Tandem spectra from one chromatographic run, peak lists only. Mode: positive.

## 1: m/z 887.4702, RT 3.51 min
[mass=887.473;height=999, mass=772.408;height=80, mass=481.283;height=152, mass=480.277;height=485, mass=366.209;height=102, mass=365.206;height=339, mass=360.183;height=92, mass=341.171;height=107, mass=338.212;height=89, mass=337.209;height=221, mass=261.103;height=69, mass=244.107;height=157, mass=230.086;height=69, mass=229.132;height=217, mass=213.099;height=130, mass=211.117;height=134, mass=189.058;height=70, mass=183.121;height=69, mass=155.051;height=120, mass=120.040;height=105, mass=116.031;height=70, mass=86.050;height=102]

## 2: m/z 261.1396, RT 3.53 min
[mass=216.114;height=100, mass=200.991;height=413, mass=194.989;height=98, mass=188.117;height=334, mass=185.964;height=273, mass=182.979;height=98, mass=167.953;height=112, mass=158.971;height=125, mass=156.994;height=149, mass=152.975;height=328, mass=134.960;height=780, mass=130.031;height=114, mass=120.042;height=999, mass=119.921;height=61, mass=116.945;height=712, mass=116.029;height=56, mass=114.050;height=73, mass=112.995;height=126, mass=105.027;height=97, mass=103.010;height=71, mass=101.908;height=98, mass=98.932;height=657]

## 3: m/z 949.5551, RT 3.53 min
[mass=947.460;height=56, mass=934.544;height=40, mass=933.549;height=44, mass=654.362;height=91, mass=653.361;height=149, mass=638.353;height=45, mass=527.282;height=55, mass=454.239;height=44, mass=453.241;height=86, mass=360.183;height=82, mass=341.175;height=34, mass=340.150;height=43, mass=326.190;height=63, mass=312.182;height=66, mass=244.106;height=79, mass=230.087;height=34, mass=229.131;height=136, mass=215.114;height=54, mass=214.099;height=102, mass=213.099;height=999, mass=197.100;height=52, mass=116.031;height=46]

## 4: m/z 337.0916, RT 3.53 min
[mass=337.090;height=169, mass=292.968;height=170, mass=229.109;height=84, mass=215.960;height=999, mass=198.953;height=101, mass=197.947;height=629, mass=185.036;height=75, mass=179.937;height=271, mass=175.056;height=108, mass=155.949;height=268, mass=137.935;height=229, mass=131.031;height=116, mass=130.028;height=307, mass=129.064;height=146, mass=120.041;height=157, mass=119.922;height=109, mass=112.047;height=101, mass=110.029;height=285, mass=101.906;height=241, mass=98.933;height=99, mass=86.047;height=99, mass=84.033;height=158]

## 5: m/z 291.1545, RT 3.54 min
[mass=211.114;height=53, mass=188.935;height=38, mass=179.059;height=132, mass=178.057;height=899, mass=146.024;height=31, mass=145.012;height=46, mass=144.067;height=243, mass=144.010;height=306, mass=134.964;height=29, mass=133.046;height=79, mass=132.044;height=999, mass=130.027;height=63, mass=129.064;height=69, mass=121.028;height=45, mass=120.042;height=257, mass=119.034;height=67, mass=110.032;height=82, mass=105.027;height=124, mass=103.012;height=35, mass=86.050;height=53, mass=84.032;height=47, mass=70.013;height=31]

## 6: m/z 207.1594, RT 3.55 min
[mass=207.162;height=438, mass=192.134;height=121, mass=191.125;height=23, mass=177.109;height=116, mass=166.111;height=120, mass=165.107;height=999, mass=164.099;height=167, mass=163.091;height=47, mass=151.086;height=44, mass=150.080;height=219, mass=149.074;height=159, mass=140.978;height=24, mass=135.057;height=139, mass=134.059;height=38, mass=130.027;height=30, mass=123.051;height=95, mass=122.044;height=764, mass=121.035;height=67, mass=120.989;height=26, mass=109.035;height=39, mass=108.027;height=46, mass=107.017;height=86]

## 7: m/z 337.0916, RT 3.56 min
[mass=337.096;height=109, mass=292.971;height=216, mass=275.973;height=65, mass=216.964;height=65, mass=215.960;height=999, mass=212.983;height=72, mass=198.952;height=57, mass=197.948;height=322, mass=179.933;height=254, mass=155.947;height=112, mass=137.934;height=122, mass=134.957;height=57, mass=131.031;height=200, mass=130.027;height=358, mass=120.040;height=57, mass=116.947;height=48, mass=110.030;height=130, mass=103.012;height=54, mass=101.908;height=194, mass=98.931;height=63, mass=84.032;height=92, mass=72.030;height=62]

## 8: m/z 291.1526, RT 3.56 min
[mass=194.972;height=70, mass=190.936;height=97, mass=179.060;height=81, mass=178.058;height=999, mass=172.922;height=64, mass=170.923;height=64, mass=144.067;height=418, mass=144.010;height=388, mass=133.044;height=73, mass=132.044;height=965, mass=130.029;height=62, mass=129.063;height=73, mass=121.048;height=64, mass=120.041;height=275, mass=116.946;height=57, mass=115.048;height=55, mass=110.030;height=113, mass=105.027;height=99, mass=103.010;height=99, mass=98.051;height=68, mass=84.035;height=172, mass=70.014;height=103]

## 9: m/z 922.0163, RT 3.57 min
[mass=922.017;height=999, mass=919.449;height=43, mass=428.209;height=65, mass=360.180;height=33, mass=340.146;height=34, mass=327.196;height=32, mass=326.192;height=113, mass=263.116;height=43, mass=244.108;height=58, mass=231.092;height=33, mass=230.093;height=50, mass=229.133;height=118, mass=226.095;height=46, mass=214.099;height=46, mass=213.101;height=112, mass=211.119;height=42, mass=187.079;height=54, mass=183.117;height=37, mass=155.048;height=43, mass=136.036;height=42, mass=120.042;height=42, mass=86.048;height=72]

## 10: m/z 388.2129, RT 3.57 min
[mass=276.123;height=117, mass=275.120;height=526, mass=273.141;height=81, mass=246.145;height=79, mass=245.142;height=246, mass=189.119;height=142, mass=188.115;height=999, mass=184.047;height=102, mass=156.049;height=54, mass=148.990;height=122, mass=146.062;height=63, mass=136.938;height=70, mass=132.044;height=732, mass=130.029;height=52, mass=129.066;height=62, mass=120.040;height=136, mass=116.030;height=260, mass=110.030;height=159, mass=105.028;height=195, mass=86.014;height=49, mass=84.034;height=145, mass=70.014;height=75]

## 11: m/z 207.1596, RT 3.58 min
[mass=207.160;height=785, mass=192.133;height=102, mass=178.117;height=34, mass=177.110;height=110, mass=166.111;height=99, mass=165.107;height=999, mass=164.099;height=189, mass=163.996;height=36, mass=150.081;height=248, mass=149.074;height=207, mass=149.014;height=33, mass=140.980;height=45, mass=135.055;height=109, mass=134.055;height=38, mass=123.051;height=169, mass=122.045;height=773, mass=121.036;height=75, mass=118.024;height=33, mass=109.034;height=39, mass=108.026;height=42, mass=107.017;height=84, mass=91.008;height=67]

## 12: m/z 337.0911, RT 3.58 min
[mass=337.094;height=200, mass=292.969;height=266, mass=215.961;height=999, mass=198.956;height=95, mass=197.948;height=749, mass=194.972;height=86, mass=179.936;height=275, mass=170.030;height=70, mass=155.950;height=128, mass=137.933;height=117, mass=134.960;height=76, mass=131.030;height=78, mass=130.026;height=296, mass=120.040;height=118, mass=119.922;height=199, mass=116.948;height=146, mass=116.029;height=102, mass=110.030;height=271, mass=101.907;height=199, mass=98.932;height=127, mass=86.050;height=117, mass=84.033;height=87]

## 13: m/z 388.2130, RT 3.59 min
[mass=276.125;height=101, mass=275.121;height=686, mass=273.142;height=75, mass=246.149;height=73, mass=245.143;height=196, mass=230.115;height=49, mass=229.072;height=65, mass=189.118;height=137, mass=188.116;height=999, mass=183.062;height=40, mass=154.955;height=69, mass=148.989;height=219, mass=146.062;height=45, mass=134.059;height=44, mass=132.043;height=667, mass=129.031;height=60, mass=120.040;height=78, mass=116.029;height=131, mass=110.030;height=167, mass=105.027;height=135, mass=86.049;height=51, mass=84.032;height=60]

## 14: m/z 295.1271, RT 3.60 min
[mass=222.101;height=222, mass=212.987;height=75, mass=194.973;height=48, mass=176.960;height=46, mass=171.058;height=59, mass=144.047;height=58, mass=144.010;height=56, mass=134.959;height=69, mass=131.037;height=64, mass=130.027;height=175, mass=129.064;height=78, mass=121.046;height=108, mass=120.042;height=999, mass=118.029;height=46, mass=116.946;height=75, mass=112.994;height=214, mass=112.045;height=46, mass=110.031;height=128, mass=98.930;height=83, mass=91.008;height=72, mass=84.992;height=75, mass=70.014;height=45]

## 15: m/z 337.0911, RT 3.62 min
[mass=337.095;height=159, mass=292.962;height=132, mass=277.123;height=51, mass=275.970;height=75, mass=215.960;height=999, mass=197.949;height=413, mass=191.090;height=53, mass=179.935;height=206, mass=179.086;height=72, mass=173.961;height=78, mass=155.948;height=127, mass=152.977;height=52, mass=137.935;height=191, mass=134.959;height=53, mass=130.026;height=87, mass=129.063;height=93, mass=120.040;height=50, mass=119.921;height=76, mass=110.030;height=109, mass=101.907;height=248, mass=98.934;height=61, mass=70.013;height=67]

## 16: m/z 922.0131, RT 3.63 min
[mass=922.014;height=999, mass=744.386;height=36, mass=453.232;height=37, mass=365.204;height=47, mass=361.185;height=118, mass=360.181;height=536, mass=341.169;height=46, mass=340.152;height=30, mass=326.193;height=57, mass=275.033;height=40, mass=263.122;height=115, mass=230.089;height=36, mass=229.133;height=111, mass=226.095;height=40, mass=213.098;height=114, mass=211.117;height=43, mass=189.062;height=38, mass=183.119;height=38, mass=155.049;height=39, mass=127.048;height=30, mass=120.040;height=53, mass=86.049;height=30]

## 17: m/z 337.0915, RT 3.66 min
[mass=337.092;height=121, mass=292.970;height=175, mass=233.975;height=65, mass=217.957;height=52, mass=216.968;height=44, mass=215.960;height=999, mass=197.948;height=538, mass=196.970;height=44, mass=194.971;height=51, mass=179.936;height=185, mass=155.947;height=82, mass=139.048;height=47, mass=137.933;height=121, mass=129.065;height=65, mass=125.033;height=53, mass=120.041;height=99, mass=119.920;height=101, mass=116.945;height=70, mass=110.030;height=237, mass=101.907;height=290, mass=98.932;height=88, mass=84.033;height=85]

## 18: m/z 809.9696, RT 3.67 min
[mass=639.355;height=13, mass=638.352;height=44, mass=537.303;height=16, mass=460.258;height=11, mass=459.253;height=34, mass=409.236;height=15, mass=362.186;height=31, mass=361.184;height=226, mass=360.181;height=999, mass=308.182;height=18, mass=264.123;height=32, mass=263.120;height=200, mass=228.111;height=30, mass=200.113;height=42, mass=197.102;height=18, mass=195.086;height=19, mass=126.016;height=12, mass=70.014;height=12]

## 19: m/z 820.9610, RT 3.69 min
[mass=820.961;height=26, mass=709.403;height=19, mass=708.899;height=70, mass=708.399;height=195, mass=707.896;height=425, mass=707.395;height=581, mass=638.351;height=18, mass=459.254;height=50, mass=382.163;height=25, mass=362.187;height=34, mass=361.183;height=242, mass=360.181;height=999, mass=325.174;height=25, mass=264.124;height=27, mass=263.120;height=160, mass=228.111;height=107, mass=201.116;height=32, mass=200.113;height=219, mass=197.101;height=19, mass=195.086;height=23, mass=183.084;height=19, mass=70.014;height=20]

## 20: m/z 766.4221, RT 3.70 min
[mass=764.437;height=47, mass=763.937;height=48, mass=708.401;height=59, mass=707.895;height=131, mass=707.397;height=114, mass=459.255;height=44, mass=453.233;height=55, mass=453.208;height=57, mass=382.163;height=41, mass=362.186;height=58, mass=361.183;height=257, mass=360.181;height=999, mass=340.147;height=57, mass=326.193;height=49, mass=296.179;height=43, mass=263.119;height=211, mass=229.131;height=87, mass=211.119;height=74, mass=197.103;height=53, mass=183.122;height=103, mass=86.050;height=44, mass=70.014;height=62]

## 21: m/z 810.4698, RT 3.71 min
[mass=639.354;height=13, mass=638.351;height=45, mass=537.302;height=17, mass=467.268;height=11, mass=459.254;height=37, mass=409.235;height=19, mass=362.187;height=31, mass=361.183;height=225, mass=360.180;height=999, mass=308.181;height=21, mass=264.123;height=38, mass=263.120;height=209, mass=228.111;height=25, mass=200.112;height=38, mass=197.103;height=18, mass=195.086;height=16]

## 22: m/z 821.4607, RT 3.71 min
[mass=821.466;height=24, mass=708.898;height=56, mass=708.398;height=213, mass=707.895;height=448, mass=707.395;height=565, mass=658.867;height=27, mass=638.348;height=22, mass=528.296;height=26, mass=527.797;height=27, mass=459.257;height=50, mass=382.162;height=31, mass=362.184;height=30, mass=361.184;height=227, mass=360.180;height=999, mass=325.173;height=25, mass=308.182;height=33, mass=264.123;height=31, mass=263.119;height=166, mass=228.112;height=100, mass=201.114;height=22, mass=200.113;height=156, mass=70.015;height=21]

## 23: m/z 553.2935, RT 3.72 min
[mass=551.247;height=158, mass=533.233;height=74, mass=513.769;height=60, mass=499.768;height=79, mass=477.583;height=62, mass=477.247;height=104, mass=473.254;height=50, mass=451.239;height=62, mass=360.183;height=60, mass=308.183;height=53, mass=263.119;height=77, mass=228.112;height=163, mass=201.098;height=240, mass=200.113;height=999, mass=183.121;height=98, mass=183.084;height=262, mass=166.055;height=56, mass=155.084;height=300, mass=141.067;height=210, mass=126.016;height=79, mass=86.050;height=189, mass=70.014;height=209]

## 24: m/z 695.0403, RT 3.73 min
[mass=693.365;height=205, mass=628.997;height=135, mass=628.667;height=293, mass=628.334;height=429, mass=628.000;height=199, mass=453.239;height=164, mass=425.243;height=112, mass=361.184;height=221, mass=360.180;height=999, mass=341.143;height=99, mass=340.147;height=371, mass=263.120;height=575, mass=229.133;height=104, mass=226.094;height=301, mass=201.096;height=108, mass=200.115;height=95, mass=198.097;height=155, mass=173.099;height=852, mass=116.031;height=97, mass=115.046;height=103, mass=86.050;height=167, mass=70.014;height=203]

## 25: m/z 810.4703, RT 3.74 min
[mass=639.358;height=16, mass=638.354;height=47, mass=620.340;height=11, mass=537.303;height=16, mass=459.255;height=33, mass=409.239;height=16, mass=362.185;height=28, mass=361.184;height=211, mass=360.180;height=999, mass=325.175;height=11, mass=308.181;height=17, mass=264.123;height=25, mass=263.120;height=217, mass=228.111;height=29, mass=200.113;height=32, mass=197.102;height=12, mass=195.085;height=23, mass=70.014;height=15]

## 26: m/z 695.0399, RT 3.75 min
[mass=693.357;height=208, mass=628.664;height=264, mass=628.335;height=236, mass=628.004;height=212, mass=453.236;height=129, mass=361.182;height=210, mass=360.180;height=999, mass=340.151;height=357, mass=264.125;height=97, mass=263.120;height=525, mass=229.132;height=119, mass=226.097;height=245, mass=201.097;height=267, mass=200.111;height=168, mass=173.099;height=799, mass=144.010;height=112, mass=136.039;height=99, mass=120.040;height=167, mass=116.032;height=136, mass=115.047;height=104, mass=86.049;height=162, mass=70.013;height=328]

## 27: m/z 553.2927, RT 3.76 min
[mass=551.242;height=179, mass=533.231;height=59, mass=500.266;height=60, mass=478.246;height=58, mass=477.252;height=76, mass=451.233;height=67, mass=423.720;height=68, mass=263.117;height=107, mass=229.132;height=89, mass=228.113;height=100, mass=201.097;height=142, mass=200.113;height=999, mass=183.119;height=62, mass=183.083;height=199, mass=155.084;height=235, mass=155.048;height=71, mass=144.006;height=57, mass=141.065;height=215, mass=129.063;height=101, mass=120.041;height=75, mass=86.049;height=204, mass=70.015;height=142]

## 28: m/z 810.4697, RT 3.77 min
[mass=639.363;height=20, mass=638.354;height=43, mass=620.344;height=11, mass=537.306;height=14, mass=467.272;height=11, mass=460.263;height=15, mass=459.256;height=47, mass=362.190;height=19, mass=361.183;height=219, mass=360.180;height=999, mass=308.178;height=14, mass=296.181;height=11, mass=264.122;height=25, mass=263.120;height=211, mass=229.133;height=18, mass=228.110;height=22, mass=213.098;height=11, mass=200.113;height=31, mass=197.100;height=16, mass=195.085;height=21, mass=126.017;height=11, mass=70.014;height=17]

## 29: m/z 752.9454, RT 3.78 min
[mass=751.437;height=71, mass=638.358;height=31, mass=541.298;height=18, mass=538.301;height=17, mass=523.815;height=20, mass=459.255;height=47, mass=362.179;height=23, mass=361.184;height=179, mass=360.180;height=999, mass=341.171;height=24, mass=326.210;height=18, mass=308.175;height=18, mass=264.123;height=47, mass=263.121;height=244, mass=245.101;height=18, mass=244.108;height=29, mass=229.130;height=55, mass=213.100;height=18, mass=169.103;height=22, mass=126.016;height=21, mass=120.043;height=31, mass=86.050;height=67]

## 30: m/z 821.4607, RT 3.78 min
[mass=708.904;height=37, mass=708.397;height=132, mass=707.899;height=324, mass=707.396;height=412, mass=527.795;height=40, mass=480.280;height=48, mass=459.247;height=66, mass=382.165;height=45, mass=361.183;height=313, mass=360.180;height=999, mass=344.165;height=27, mass=326.192;height=39, mass=308.180;height=57, mass=264.123;height=36, mass=263.119;height=237, mass=229.132;height=72, mass=228.111;height=74, mass=211.117;height=38, mass=200.113;height=195, mass=189.061;height=34, mass=141.068;height=29, mass=70.013;height=55]

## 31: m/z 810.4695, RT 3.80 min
[mass=785.915;height=20, mass=638.361;height=23, mass=460.256;height=20, mass=459.250;height=36, mass=361.184;height=278, mass=360.181;height=999, mass=326.195;height=24, mass=308.183;height=33, mass=288.102;height=21, mass=287.119;height=21, mass=264.123;height=59, mass=263.121;height=238, mass=245.096;height=35, mass=229.131;height=54, mass=228.112;height=23, mass=226.096;height=27, mass=200.111;height=45, mass=197.103;height=28, mass=195.084;height=38, mass=183.123;height=24, mass=120.040;height=23, mass=86.050;height=35]

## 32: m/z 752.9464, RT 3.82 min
[mass=751.433;height=67, mass=734.421;height=34, mass=620.326;height=33, mass=524.310;height=32, mass=523.812;height=32, mass=440.242;height=35, mass=365.122;height=40, mass=361.185;height=155, mass=360.180;height=999, mass=301.145;height=31, mass=264.124;height=51, mass=263.119;height=324, mass=229.130;height=87, mass=229.094;height=34, mass=213.098;height=55, mass=197.105;height=39, mass=189.061;height=36, mass=183.119;height=49, mass=169.103;height=39, mass=120.040;height=67, mass=86.049;height=59, mass=70.013;height=85]

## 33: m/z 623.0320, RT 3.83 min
[mass=623.033;height=999, mass=558.015;height=262, mass=541.006;height=95, mass=540.004;height=724, mass=477.985;height=258, mass=475.988;height=152, mass=455.980;height=136, mass=415.964;height=93, mass=413.968;height=100, mass=393.962;height=116, mass=351.948;height=48, mass=331.940;height=73, mass=289.926;height=39]

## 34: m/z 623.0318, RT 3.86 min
[mass=623.032;height=999, mass=559.021;height=36, mass=558.015;height=285, mass=541.005;height=94, mass=540.003;height=796, mass=478.982;height=55, mass=477.983;height=284, mass=475.987;height=178, mass=457.976;height=53, mass=455.982;height=155, mass=415.965;height=135, mass=413.968;height=130, mass=395.955;height=42, mass=393.962;height=189, mass=373.957;height=37, mass=353.943;height=37, mass=351.946;height=74, mass=331.940;height=83, mass=291.921;height=35, mass=290.911;height=35, mass=289.926;height=49]

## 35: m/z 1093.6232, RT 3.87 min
[mass=1033.621;height=63, mass=1032.622;height=78, mass=1025.582;height=45, mass=929.499;height=32, mass=928.507;height=100, mass=927.507;height=216, mass=926.505;height=312, mass=865.475;height=51, mass=638.349;height=60, mass=584.325;height=80, mass=583.323;height=182, mass=472.237;height=84, mass=455.242;height=32, mass=360.178;height=123, mass=345.172;height=201, mass=344.168;height=999, mass=342.170;height=53, mass=247.106;height=50, mass=245.091;height=37, mass=244.113;height=31, mass=229.133;height=58, mass=227.079;height=170]

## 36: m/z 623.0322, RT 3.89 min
[mass=623.031;height=999, mass=559.018;height=35, mass=558.015;height=303, mass=541.005;height=88, mass=540.002;height=762, mass=478.988;height=34, mass=477.984;height=290, mass=475.988;height=151, mass=457.977;height=43, mass=455.981;height=145, mass=415.963;height=108, mass=413.968;height=112, mass=393.961;height=165, mass=353.942;height=46, mass=351.949;height=48, mass=331.940;height=48, mass=289.926;height=40]

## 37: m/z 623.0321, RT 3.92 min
[mass=623.032;height=999, mass=558.013;height=248, mass=541.009;height=83, mass=540.003;height=742, mass=478.981;height=46, mass=477.983;height=289, mass=475.989;height=133, mass=457.976;height=42, mass=455.981;height=125, mass=415.963;height=99, mass=413.969;height=93, mass=393.960;height=138, mass=351.948;height=57, mass=331.940;height=68]

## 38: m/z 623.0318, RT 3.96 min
[mass=623.032;height=999, mass=558.014;height=294, mass=541.005;height=85, mass=540.003;height=744, mass=477.984;height=311, mass=475.988;height=150, mass=457.977;height=48, mass=455.982;height=134, mass=415.964;height=117, mass=413.968;height=110, mass=393.962;height=141, mass=351.948;height=83, mass=331.940;height=71, mass=291.923;height=34, mass=289.927;height=45]

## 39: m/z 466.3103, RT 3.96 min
[mass=430.284;height=131, mass=413.277;height=229, mass=412.276;height=999, mass=338.244;height=197, mass=337.240;height=811, mass=320.229;height=81, mass=319.227;height=329, mass=309.239;height=68, mass=295.225;height=83, mass=241.172;height=78, mass=227.156;height=109, mass=227.121;height=244, mass=213.138;height=206, mass=211.123;height=162, mass=209.107;height=257, mass=199.121;height=130, mass=183.087;height=70, mass=159.085;height=82, mass=158.050;height=231, mass=157.069;height=82, mass=147.083;height=111, mass=145.068;height=75]

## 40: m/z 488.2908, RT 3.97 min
[mass=488.294;height=999, mass=470.286;height=65, mass=426.203;height=31, mass=414.282;height=50, mass=413.263;height=75, mass=286.052;height=33, mass=213.088;height=38, mass=202.067;height=34, mass=184.045;height=50, mass=173.046;height=40, mass=170.029;height=162, mass=159.063;height=41, mass=155.045;height=32, mass=136.041;height=48, mass=129.067;height=86, mass=120.042;height=41, mass=116.033;height=38, mass=110.029;height=61, mass=95.043;height=32, mass=86.048;height=57, mass=84.033;height=35, mass=70.014;height=67]

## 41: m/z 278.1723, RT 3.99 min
[mass=278.173;height=392, mass=234.114;height=146, mass=233.110;height=865, mass=219.089;height=119, mass=218.085;height=692, mass=217.077;height=110, mass=206.079;height=85, mass=205.075;height=601, mass=204.068;height=303, mass=203.060;height=269, mass=193.073;height=170, mass=192.064;height=293, mass=191.058;height=999, mass=179.056;height=351, mass=178.048;height=278, mass=155.052;height=408, mass=141.034;height=123, mass=129.032;height=259, mass=117.030;height=686, mass=115.014;height=139, mass=105.027;height=617, mass=91.009;height=492]

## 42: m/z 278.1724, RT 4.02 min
[mass=278.173;height=361, mass=234.114;height=129, mass=233.110;height=842, mass=219.088;height=111, mass=218.085;height=664, mass=217.077;height=100, mass=206.079;height=95, mass=205.075;height=548, mass=204.067;height=330, mass=203.059;height=274, mass=193.073;height=163, mass=192.063;height=247, mass=191.058;height=999, mass=179.056;height=391, mass=178.048;height=257, mass=155.053;height=440, mass=141.035;height=102, mass=129.032;height=248, mass=117.030;height=684, mass=115.014;height=110, mass=105.028;height=562, mass=91.009;height=438]

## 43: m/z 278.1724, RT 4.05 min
[mass=278.172;height=403, mass=234.114;height=171, mass=233.110;height=837, mass=219.089;height=98, mass=218.085;height=704, mass=217.075;height=105, mass=205.075;height=517, mass=204.066;height=359, mass=203.060;height=251, mass=193.073;height=160, mass=192.064;height=360, mass=191.058;height=999, mass=179.055;height=394, mass=178.049;height=301, mass=155.053;height=443, mass=129.032;height=241, mass=118.033;height=93, mass=117.030;height=657, mass=115.014;height=109, mass=105.027;height=560, mass=98.931;height=108, mass=91.009;height=488]

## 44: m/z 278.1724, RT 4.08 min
[mass=278.172;height=375, mass=234.114;height=190, mass=233.110;height=999, mass=219.087;height=127, mass=218.084;height=736, mass=217.076;height=107, mass=205.075;height=555, mass=204.067;height=321, mass=203.061;height=326, mass=194.973;height=131, mass=193.073;height=152, mass=192.063;height=286, mass=191.058;height=991, mass=179.055;height=407, mass=178.048;height=340, mass=155.052;height=448, mass=129.033;height=327, mass=117.030;height=810, mass=115.014;height=136, mass=105.027;height=805, mass=98.931;height=139, mass=91.008;height=590]

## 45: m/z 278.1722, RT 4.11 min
[mass=278.173;height=312, mass=234.112;height=197, mass=233.110;height=734, mass=219.088;height=116, mass=218.086;height=660, mass=206.077;height=116, mass=205.075;height=546, mass=204.066;height=248, mass=203.060;height=323, mass=193.073;height=176, mass=192.063;height=281, mass=191.058;height=999, mass=179.056;height=300, mass=178.049;height=222, mass=155.053;height=398, mass=141.035;height=130, mass=129.032;height=260, mass=117.030;height=632, mass=116.946;height=166, mass=105.027;height=564, mass=98.931;height=177, mass=91.009;height=410]

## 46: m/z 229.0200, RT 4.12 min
[mass=214.032;height=25, mass=188.939;height=25, mass=184.080;height=22, mass=170.924;height=20, mass=152.024;height=29, mass=150.933;height=20, mass=149.048;height=24, mass=145.935;height=20, mass=145.011;height=82, mass=144.010;height=999, mass=129.955;height=22, mass=116.009;height=102, mass=110.029;height=25, mass=104.990;height=30, mass=92.003;height=21, mass=85.959;height=108, mass=74.882;height=46]

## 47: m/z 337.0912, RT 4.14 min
[mass=337.091;height=153, mass=292.967;height=150, mass=275.970;height=52, mass=244.148;height=49, mass=216.962;height=76, mass=215.961;height=999, mass=215.035;height=53, mass=214.996;height=50, mass=200.987;height=50, mass=197.949;height=470, mass=179.936;height=214, mass=176.959;height=50, mass=155.949;height=131, mass=137.935;height=137, mass=134.959;height=86, mass=120.044;height=58, mass=119.920;height=141, mass=116.947;height=58, mass=110.031;height=81, mass=101.906;height=241, mass=98.932;height=73, mass=70.013;height=49]

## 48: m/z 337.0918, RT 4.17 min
[mass=337.091;height=232, mass=292.970;height=127, mass=252.959;height=42, mass=233.048;height=47, mass=217.959;height=53, mass=216.959;height=67, mass=215.960;height=999, mass=208.941;height=40, mass=200.935;height=50, mass=199.942;height=46, mass=197.948;height=552, mass=182.920;height=43, mass=179.934;height=229, mass=155.948;height=102, mass=152.975;height=64, mass=137.933;height=108, mass=134.960;height=74, mass=119.920;height=104, mass=116.944;height=44, mass=110.030;height=48, mass=101.906;height=189, mass=98.929;height=70]

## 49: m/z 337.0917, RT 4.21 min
[mass=337.093;height=166, mass=335.203;height=35, mass=292.972;height=198, mass=274.959;height=51, mass=257.961;height=64, mass=217.962;height=53, mass=216.963;height=62, mass=215.961;height=999, mass=214.979;height=39, mass=200.992;height=34, mass=197.947;height=598, mass=194.970;height=83, mass=192.029;height=44, mass=179.933;height=226, mass=155.951;height=98, mass=152.972;height=34, mass=137.933;height=62, mass=120.041;height=44, mass=119.921;height=199, mass=116.944;height=48, mass=101.906;height=234, mass=98.931;height=127]

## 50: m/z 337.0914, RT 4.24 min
[mass=337.091;height=278, mass=292.972;height=117, mass=275.966;height=55, mass=274.963;height=44, mass=257.960;height=56, mass=233.044;height=45, mass=216.974;height=54, mass=215.961;height=999, mass=200.938;height=49, mass=199.943;height=89, mass=197.948;height=669, mass=197.069;height=52, mass=194.974;height=55, mass=179.935;height=172, mass=155.948;height=102, mass=152.972;height=88, mass=137.936;height=106, mass=120.039;height=64, mass=119.920;height=269, mass=110.027;height=55, mass=101.905;height=156, mass=84.033;height=44]

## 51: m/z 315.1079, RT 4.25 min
[mass=256.244;height=41, mass=215.960;height=76, mass=214.996;height=49, mass=212.985;height=405, mass=196.977;height=60, mass=195.973;height=38, mass=194.973;height=708, mass=176.960;height=210, mass=176.087;height=36, mass=156.903;height=49, mass=152.974;height=190, mass=150.030;height=61, mass=149.025;height=999, mass=134.960;height=241, mass=116.946;height=414, mass=110.032;height=42, mass=105.995;height=42, mass=104.991;height=434, mass=98.931;height=463, mass=84.035;height=37, mass=81.022;height=44, mass=78.972;height=39]

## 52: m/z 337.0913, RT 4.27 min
[mass=337.092;height=327, mass=292.968;height=197, mass=257.954;height=84, mass=217.957;height=59, mass=215.960;height=999, mass=200.938;height=73, mass=199.944;height=47, mass=198.962;height=57, mass=197.947;height=725, mass=179.934;height=323, mass=155.948;height=201, mass=152.973;height=118, mass=137.934;height=47, mass=134.960;height=86, mass=119.922;height=151, mass=116.945;height=61, mass=110.030;height=82, mass=104.949;height=57, mass=101.907;height=326, mass=98.932;height=105, mass=84.034;height=63, mass=70.014;height=50]

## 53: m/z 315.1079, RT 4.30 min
[mass=292.968;height=53, mass=254.983;height=38, mass=215.961;height=121, mass=214.996;height=46, mass=212.986;height=270, mass=200.135;height=43, mass=197.949;height=79, mass=196.975;height=75, mass=194.972;height=410, mass=178.968;height=38, mass=176.957;height=199, mass=154.126;height=40, mass=152.973;height=134, mass=150.030;height=58, mass=149.025;height=999, mass=134.961;height=204, mass=129.065;height=36, mass=116.946;height=184, mass=105.996;height=36, mass=104.990;height=386, mass=101.904;height=38, mass=98.932;height=472]

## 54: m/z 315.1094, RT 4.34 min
[mass=255.090;height=48, mass=220.122;height=50, mass=215.960;height=146, mass=212.983;height=197, mass=197.946;height=61, mass=196.970;height=68, mass=194.973;height=547, mass=192.930;height=53, mass=178.986;height=45, mass=176.985;height=53, mass=176.961;height=201, mass=172.923;height=54, mass=152.974;height=224, mass=150.032;height=63, mass=149.098;height=55, mass=149.026;height=999, mass=134.961;height=219, mass=129.065;height=61, mass=116.946;height=170, mass=105.993;height=67, mass=104.990;height=346, mass=98.932;height=358]

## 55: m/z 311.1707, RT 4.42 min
[mass=237.089;height=202, mass=210.095;height=115, mass=209.092;height=999, mass=194.973;height=33, mass=192.083;height=38, mass=191.079;height=227, mass=190.935;height=67, mass=188.938;height=81, mass=181.093;height=66, mass=181.020;height=43, mass=172.922;height=30, mass=170.924;height=95, mass=163.080;height=42, mass=154.910;height=34, mass=153.022;height=229, mass=152.911;height=59, mass=149.026;height=53, mass=125.020;height=44, mass=111.003;height=120, mass=108.988;height=44, mass=98.932;height=47, mass=74.880;height=30]

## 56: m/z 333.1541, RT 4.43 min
[mass=333.154;height=318, mass=331.193;height=151, mass=292.968;height=161, mass=274.955;height=87, mass=215.961;height=321, mass=212.986;height=232, mass=197.950;height=252, mass=195.979;height=66, mass=194.973;height=150, mass=179.931;height=116, mass=176.960;height=190, mass=152.972;height=126, mass=150.032;height=60, mass=149.025;height=999, mass=137.937;height=67, mass=134.961;height=262, mass=116.946;height=90, mass=110.032;height=81, mass=104.991;height=186, mass=101.906;height=72, mass=98.932;height=140, mass=84.034;height=66]

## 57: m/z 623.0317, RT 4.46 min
[mass=623.032;height=999, mass=558.014;height=235, mass=541.005;height=81, mass=540.003;height=765, mass=477.984;height=280, mass=475.990;height=168, mass=457.977;height=36, mass=455.981;height=163, mass=415.964;height=89, mass=413.970;height=85, mass=393.961;height=152, mass=353.941;height=41, mass=351.947;height=50, mass=331.939;height=72, mass=289.924;height=53]

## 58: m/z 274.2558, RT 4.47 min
[mass=274.255;height=999, mass=256.944;height=39, mass=256.244;height=186, mass=212.985;height=70, mass=194.971;height=59, mass=152.973;height=94, mass=152.915;height=50, mass=134.960;height=76, mass=134.942;height=44, mass=116.947;height=90, mass=106.045;height=37, mass=103.053;height=42, mass=98.932;height=132, mass=93.024;height=36, mass=91.010;height=43, mass=88.031;height=64, mass=78.971;height=40, mass=70.015;height=58]

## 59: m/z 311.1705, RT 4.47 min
[mass=248.949;height=55, mass=237.089;height=188, mass=210.094;height=109, mass=209.092;height=999, mass=206.950;height=98, mass=193.061;height=60, mass=191.079;height=176, mass=190.934;height=231, mass=188.937;height=440, mass=185.041;height=221, mass=181.094;height=65, mass=172.922;height=101, mass=170.926;height=184, mass=167.028;height=71, mass=163.077;height=76, mass=153.020;height=234, mass=152.910;height=199, mass=149.025;height=64, mass=111.002;height=65, mass=104.992;height=79, mass=98.930;height=60, mass=74.879;height=80]

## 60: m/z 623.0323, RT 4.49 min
[mass=623.031;height=999, mass=559.019;height=34, mass=558.014;height=291, mass=541.007;height=99, mass=540.003;height=715, mass=478.983;height=39, mass=477.983;height=273, mass=475.987;height=155, mass=457.976;height=47, mass=455.981;height=133, mass=415.965;height=111, mass=413.966;height=108, mass=393.963;height=147, mass=353.944;height=57, mass=351.948;height=67, mass=331.940;height=83, mass=289.926;height=37]

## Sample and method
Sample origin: Xenorhabdus hominickii
Instrument: impact HD
Preparation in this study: Culture extracts by C18 SPE, resuspended in 80% methanol with amitriptyline standard; UltiMate 3000 UPLC, Kinetex C18 column (50x2.1 mm), Maxis Q-TOF, ESI positive, 5-100% acetonitrile gradient.
Study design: Four DSMZ bacterial strains were cultured in four DSMZ media at two temperatures and extracted with methanol or water by C18 SPE. The exometabolome was profiled by LC-MS/MS to validate the predicted ngercheumicin nonribosomal peptide cluster of Photobacterium galatheae.
Extract: methanol
Setting: growth temperature 28 C
Medium: DSMZ medium 1
Strain: DSM 17903
Title: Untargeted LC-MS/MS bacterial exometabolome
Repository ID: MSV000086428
